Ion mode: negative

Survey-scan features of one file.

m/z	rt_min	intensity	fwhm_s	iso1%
720.039	1.73	6.5e1	5	-
195.037	1.73	6.2e1	8	-
565.044	1.73	3.4e1	4	-
1194.052	1.73	3.1e1	4	-
867.953	1.73	2.9e1	5	-
278.074	1.73	2.9e1	8	-
389.703	1.73	2.7e1	4	-
1182.034	1.73	2.6e1	4	-
496.031	1.73	2.0e1	4	-
693.057	1.73	1.3e1	5	-
505.946	1.73	1.2e1	4	-
1189.052	1.73	7.5e1	4	-
556.964	1.73	5.9e1	8	-
777.077	1.73	4.3e1	7	-
749.071	1.73	3.7e1	4	-
538.916	1.73	3.3e1	4	-
146.033	1.73	3.0e1	5	-
470.004	1.73	2.0e1	4	-
540.053	1.73	1.5e1	4	-
332.018	1.74	5.9e1	3	-
803.005	1.74	4.7e1	4	-
135.976	1.74	3.7e1	5	-
440.961	1.74	2.7e1	4	-
493.973	1.74	1.5e1	4	-
557.960	1.75	2.7e1	2	-
388.509	1.75	2.6e1	5	-
457.989	1.75	1.5e1	5	-
594.933	1.75	1.3e1	5	-
276.988	1.76	1.3e1	4	-
762.059	1.78	9.1e0	5	-
183.014	1.78	1.5e1	7	-
102.058	1.78	1.0e1	3	-
126.954	1.78	8.1e0	4	-
631.182	1.79	2.8e1	5	-
128.036	1.80	3.4e1	5	-
306.085	1.80	3.1e1	3	-
102.955	1.81	8.1e0	6	-
404.064	1.82	2.9e1	5	-
103.924	1.82	1.0e1	7	-
402.058	1.83	7.9e1	4	-
